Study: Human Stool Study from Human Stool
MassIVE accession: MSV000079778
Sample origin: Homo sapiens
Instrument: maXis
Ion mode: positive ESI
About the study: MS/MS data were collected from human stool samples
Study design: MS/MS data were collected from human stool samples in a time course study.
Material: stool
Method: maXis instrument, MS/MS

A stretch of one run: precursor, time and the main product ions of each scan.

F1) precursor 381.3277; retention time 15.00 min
(111.122,172),
(172.101,113),
(174.083,122),
(186.114,364),
(187.124,1000),
(188.122,211),
(189.014,124),
(197.111,440),
(199.130,152),
(200.134,250),
(211.125,344),
(212.136,165),
(225.144,124),
(248.172,122),
(277.225,155),
(311.256,155),
(368.321,255),
(381.328,941)

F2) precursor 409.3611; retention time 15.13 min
(110.983,31),
(123.113,37),
(137.097,43),
(154.134,35),
(163.161,36),
(176.117,33),
(186.116,55),
(187.124,538),
(187.778,31),
(188.126,157),
(199.123,42),
(211.125,35),
(213.141,62),
(326.102,34),
(368.335,34),
(394.339,96),
(402.829,31),
(409.359,1000)

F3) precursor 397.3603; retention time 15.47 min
(133.970,90),
(146.076,76),
(155.023,119),
(168.162,76),
(175.149,89),
(177.086,75),
(186.123,133),
(187.122,521),
(188.124,144),
(199.126,105),
(200.131,192),
(202.093,79),
(213.163,95),
(221.094,76),
(311.308,89),
(356.320,94),
(382.340,93),
(397.359,1000)

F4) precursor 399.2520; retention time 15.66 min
(140.996,99),
(147.079,118),
(158.012,101),
(172.136,96),
(177.027,97),
(187.123,295),
(188.126,114),
(189.134,116),
(190.021,121),
(209.116,104),
(213.145,150),
(214.162,123),
(273.142,118),
(284.259,159),
(382.326,113),
(382.353,164),
(397.361,1000),
(397.402,119)

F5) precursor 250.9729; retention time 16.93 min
(115.960,1000),
(116.961,147),
(133.970,429),
(134.100,76),
(137.964,179),
(160.904,77),
(170.931,80),
(171.001,94),
(172.863,76),
(189.005,76),
(195.987,80),
(203.946,82),
(205.118,81),
(208.959,77),
(224.925,80),
(226.864,77),
(226.925,107),
(248.913,83)

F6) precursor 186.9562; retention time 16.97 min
(89.944,194),
(90.951,182),
(97.971,737),
(99.969,174),
(100.935,626),
(100.958,263),
(103.051,187),
(107.953,294),
(116.971,243),
(117.936,179),
(118.943,1000),
(118.966,831),
(126.968,192),
(128.940,182),
(128.970,223),
(153.970,171),
(159.967,207),
(163.989,223)
